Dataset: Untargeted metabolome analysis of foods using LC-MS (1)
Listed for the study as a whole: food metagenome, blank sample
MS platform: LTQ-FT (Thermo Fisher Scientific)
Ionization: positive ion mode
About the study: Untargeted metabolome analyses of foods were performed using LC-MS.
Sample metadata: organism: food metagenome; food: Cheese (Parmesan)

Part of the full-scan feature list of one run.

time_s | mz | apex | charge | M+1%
6060 | 714.582 | 6.9e4 | 1 | 47
6060 | 425.326 | 6.5e4 | - | -
6060 | 297.242 | 6.3e4 | - | -
6060 | 565.485 | 5.9e4 | 1 | 39
6060 | 283.263 | 5.9e4 | - | -
6060 | 617.515 | 5.7e4 | - | -
6060 | 726.604 | 5.6e4 | - | -
6060 | 562.950 | 5.6e4 | - | -
6060 | 836.777 | 5.5e4 | - | -
6060 | 1157.913 | 5.3e4 | - | -
6060 | 614.736 | 5.0e4 | - | -
6060 | 427.342 | 4.8e4 | - | -
6060 | 279.232 | 4.7e4 | - | -
6060 | 600.513 | 4.6e4 | - | -
6060 | 301.274 | 4.3e4 | - | -
6060 | 495.441 | 4.3e4 | - | -
6060 | 561.193 | 4.1e4 | - | -
6060 | 1120.612 | 3.9e4 | - | -
6060 | 519.209 | 3.8e4 | - | -
6060 | 391.284 | 3.8e4 | - | -
6060 | 706.578 | 3.7e4 | - | -
6060 | 661.544 | 3.6e4 | 1 | 64
6060 | 353.271 | 2.7e4 | - | -
6060 | 567.499 | 2.2e4 | - | -
6060 | 952.581 | 2.1e4 | - | -
6060 | 650.499 | 1.6e4 | - | -
6063 | 337.274 | 4.6e5 | - | -
6063 | 445.353 | 3.0e5 | 1 | 25
6063 | 630.533 | 9.9e4 | 1 | 62
6063 | 319.263 | 7.2e4 | - | -
6063 | 911.796 | 7.2e4 | 1 | 48
6063 | 1198.055 | 4.9e4 | - | -
6063 | 751.607 | 4.9e4 | - | -
6063 | 462.379 | 4.6e4 | - | -
6063 | 562.070 | 4.5e4 | - | -
6063 | 517.715 | 4.1e4 | - | -
6063 | 1124.094 | 3.9e4 | - | -
6063 | 560.320 | 3.7e4 | - | -
6063 | 1180.028 | 3.3e4 | - | -
6063 | 516.971 | 3.3e4 | - | -
